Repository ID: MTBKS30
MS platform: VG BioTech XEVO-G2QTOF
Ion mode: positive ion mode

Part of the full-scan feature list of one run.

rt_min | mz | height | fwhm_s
6.90 | 1018.580 | 1.3e3 | 11
6.90 | 1000.496 | 1.2e3 | 6
6.93 | 169.086 | 3.6e4 | 8
6.93 | 283.169 | 3.0e4 | 8
6.93 | 301.180 | 1.8e4 | 8
6.93 | 1011.488 | 8.9e3 | 8
6.93 | 125.096 | 6.6e3 | 8
6.93 | 123.080 | 4.2e3 | 8
6.93 | 1001.995 | 3.3e3 | 6
6.93 | 525.225 | 2.9e3 | 6
6.93 | 1013.491 | 2.3e3 | 8
6.93 | 758.371 | 1.6e3 | 8
6.93 | 759.358 | 1.4e3 | 9
6.93 | 992.517 | 1.0e3 | 11
6.93 | 993.504 | 9.4e2 | 6
6.96 | 504.296 | 3.0e3 | 11
6.96 | 283.606 | 1.6e3 | 9
6.98 | 447.216 | 1.3e4 | 5
6.98 | 465.227 | 3.6e3 | 11
7.00 | 267.174 | 6.8e3 | 6
7.00 | 435.252 | 2.5e3 | 10
7.00 | 471.272 | 2.5e3 | 5
7.04 | 488.300 | 1.6e3 | 5
7.04 | 509.233 | 1.0e3 | 6
7.12 | 267.175 | 3.9e3 | 5
7.13 | 285.184 | 1.0e3 | 4
7.13 | 485.253 | 1.9e3 | 5
7.18 | 453.262 | 2.2e3 | 8
7.23 | 433.237 | 6.3e4 | 6
7.23 | 451.247 | 1.2e4 | 8
7.23 | 415.226 | 1.0e4 | 4
7.23 | 486.284 | 6.9e3 | 6
7.23 | 507.215 | 5.4e3 | 7
7.23 | 954.535 | 5.4e3 | 6
7.23 | 975.465 | 4.6e3 | 7
7.23 | 514.324 | 1.9e3 | 20
7.23 | 514.304 | 1.4e3 | 15
7.23 | 397.217 | 1.4e3 | 6
7.23 | 281.154 | 1.1e3 | 6
7.25 | 487.285 | 1.9e3 | 10
7.34 | 283.169 | 7.5e3 | 5
7.34 | 265.159 | 2.1e3 | 10
7.38 | 435.253 | 3.3e4 | 8
7.38 | 311.201 | 1.2e4 | 6
7.38 | 267.174 | 1.0e4 | 6
7.38 | 293.190 | 6.4e3 | 6
7.38 | 471.274 | 5.3e3 | 6
7.38 | 941.559 | 2.3e3 | 5
7.43 | 453.262 | 5.3e3 | 7
7.43 | 284.614 | 1.2e3 | 9
7.44 | 177.055 | 1.7e3 | 4
7.46 | 149.023 | 1.3e3 | 4
7.52 | 453.266 | 1.4e3 | 5
7.57 | 553.240 | 9.8e2 | 3
7.57 | 497.271 | 1.0e4 | 6
7.57 | 496.274 | 2.3e3 | 6
7.58 | 532.311 | 1.4e3 | 4
7.66 | 453.265 | 2.3e3 | 5
7.66 | 435.251 | 1.4e3 | 4
7.66 | 488.301 | 1.0e3 | 5
7.71 | 451.247 | 1.3e3 | 4
7.71 | 172.170 | 1.1e3 | 2
7.77 | 451.248 | 5.0e3 | 4
7.78 | 433.239 | 1.3e3 | 5
7.78 | 469.259 | 1.3e3 | 5
7.96 | 941.540 | 1.4e4 | 5
7.96 | 453.263 | 1.2e4 | 5
7.96 | 169.085 | 9.9e3 | 5
7.96 | 285.185 | 8.5e3 | 6
7.96 | 267.174 | 5.4e3 | 5
7.96 | 979.494 | 5.1e3 | 5
7.96 | 509.230 | 3.1e3 | 6
7.96 | 488.300 | 2.2e3 | 7
7.96 | 435.252 | 1.7e3 | 5
7.96 | 125.096 | 1.6e3 | 5
7.96 | 516.332 | 1.5e3 | 7
7.96 | 296.122 | 1.2e3 | 5
7.96 | 959.562 | 9.7e2 | 6
7.96 | 734.868 | 9.2e2 | 5
8.12 | 449.232 | 1.2e4 | 5
8.12 | 467.241 | 2.1e3 | 5
8.12 | 431.222 | 1.2e3 | 4
8.15 | 437.268 | 5.2e3 | 6
8.15 | 419.258 | 2.5e3 | 6
8.15 | 472.309 | 2.3e3 | 6
8.15 | 269.191 | 2.1e3 | 4
8.15 | 401.248 | 1.1e3 | 4
8.15 | 500.342 | 1.0e3 | 6
8.17 | 472.304 | 1.8e3 | 6
8.17 | 940.559 | 9.3e2 | 6
8.19 | 453.264 | 4.9e3 | 7
8.19 | 435.254 | 4.0e3 | 5
8.19 | 283.169 | 2.5e3 | 4
8.19 | 470.290 | 1.9e3 | 9
8.19 | 265.159 | 1.4e3 | 6
8.19 | 491.222 | 1.2e3 | 11
8.19 | 507.215 | 1.1e3 | 4
8.20 | 486.286 | 2.7e3 | 8
8.20 | 325.238 | 2.1e3 | 5
8.22 | 487.291 | 9.6e2 | 6
8.28 | 498.324 | 1.2e3 | 9
8.28 | 267.175 | 9.6e2 | 14
8.39 | 367.151 | 1.2e3 | 5
8.39 | 353.269 | 5.0e3 | 3
8.48 | 476.277 | 8.4e3 | 4
8.48 | 417.243 | 3.1e3 | 5
8.48 | 435.253 | 1.9e3 | 4
8.49 | 498.320 | 1.7e3 | 7
8.49 | 491.219 | 1.4e3 | 6
8.51 | 470.289 | 1.2e3 | 5
8.52 | 518.324 | 6.1e4 | 6
8.52 | 267.174 | 1.5e3 | 6
8.53 | 492.271 | 1.1e3 | 4
8.59 | 353.267 | 1.2e3 | 6
8.59 | 527.392 | 9.7e2 | 4
8.65 | 469.260 | 2.1e3 | 6
8.66 | 476.278 | 3.3e3 | 5
8.68 | 527.394 | 1.4e3 | 5
8.69 | 518.324 | 1.6e4 | 5
9.00 | 267.174 | 9.7e2 | 5
9.01 | 435.252 | 1.1e3 | 6
9.02 | 498.322 | 9.2e2 | 4
9.02 | 470.291 | 9.3e2 | 3
9.09 | 478.293 | 1.3e4 | 4
9.09 | 337.275 | 1.3e3 | 5
9.11 | 288.635 | 1.1e3 | 4
9.12 | 452.240 | 1.2e3 | 6
9.12 | 558.299 | 9.4e2 | 3
9.13 | 520.341 | 7.6e4 | 4
9.13 | 1039.676 | 1.9e3 | 3
9.20 | 353.269 | 5.9e3 | 5
9.20 | 553.289 | 1.2e3 | 7
9.21 | 553.278 | 1.4e3 | 7
9.22 | 261.222 | 9.9e2 | 5
9.22 | 354.277 | 9.7e2 | 6
9.27 | 478.293 | 5.7e3 | 6
9.31 | 520.341 | 2.3e4 | 5
9.35 | 353.266 | 1.5e3 | 1
9.54 | 491.372 | 1.1e3 | 7
9.55 | 509.386 | 9.9e2 | 5
9.56 | 547.340 | 1.4e3 | 4
9.84 | 496.339 | 1.3e3 | 4
9.87 | 493.389 | 2.7e3 | 5
9.87 | 475.378 | 1.1e3 | 5
9.90 | 522.356 | 2.1e3 | 5
10.10 | 149.023 | 1.2e3 | 4
10.56 | 493.389 | 3.9e3 | 5
10.56 | 510.414 | 1.7e3 | 5
10.58 | 475.378 | 6.8e3 | 5
10.58 | 457.369 | 3.3e3 | 5
10.58 | 538.449 | 2.4e3 | 4
10.58 | 531.345 | 1.8e3 | 7
10.58 | 431.316 | 1.2e3 | 7
10.58 | 449.326 | 1.2e3 | 5
10.59 | 538.445 | 1.9e3 | 7
10.72 | 111.020 | 5.0e3 | 55
10.73 | 112.018 | 2.1e3 | 52
10.74 | 184.985 | 1.0e3 | 9
10.80 | 606.248 | 1.1e3 | 3
10.82 | 607.254 | 2.2e3 | 4
10.91 | 267.268 | 4.6e3 | 8
10.91 | 279.232 | 2.7e3 | 5
10.92 | 538.436 | 9.9e2 | 8
10.94 | 475.378 | 2.9e4 | 6
10.94 | 531.345 | 1.5e4 | 8
10.94 | 457.367 | 9.4e3 | 7
10.94 | 431.316 | 9.1e3 | 6
10.94 | 505.293 | 5.9e3 | 9
10.94 | 493.390 | 5.6e3 | 8
10.94 | 283.263 | 3.3e3 | 11
10.94 | 449.326 | 2.1e3 | 6
10.94 | 413.304 | 1.9e3 | 6
10.99 | 513.334 | 1.6e4 | 7
10.99 | 439.357 | 1.8e3 | 7
11.01 | 487.283 | 6.2e3 | 8
11.01 | 638.269 | 5.1e3 | 8
11.01 | 520.436 | 3.2e3 | 8
11.01 | 536.433 | 1.6e3 | 8
11.02 | 338.340 | 2.4e3 | 10
11.04 | 338.342 | 3.4e3 | 7
11.09 | 188.957 | 2.7e3 | 110
11.09 | 190.957 | 2.3e3 | 111
11.09 | 147.931 | 2.1e3 | 111
11.09 | 85.076 | 1.4e3 | 19
11.11 | 621.271 | 3.1e4 | 6
11.11 | 620.265 | 4.8e3 | 7
11.13 | 609.272 | 8.9e3 | 7
11.13 | 282.279 | 3.6e3 | 4
11.13 | 608.263 | 1.0e3 | 6
11.17 | 592.269 | 4.9e3 | 5
11.17 | 591.262 | 1.7e3 | 5
11.17 | 637.268 | 1.7e3 | 5
11.19 | 593.277 | 8.8e4 | 4
11.19 | 271.275 | 1.7e3 | 5
11.30 | 531.346 | 7.1e3 | 7
11.30 | 505.294 | 5.1e3 | 6
11.30 | 475.377 | 3.0e3 | 5
11.30 | 338.342 | 1.9e3 | 8
11.30 | 493.388 | 1.2e3 | 6
11.30 | 538.449 | 1.0e3 | 5
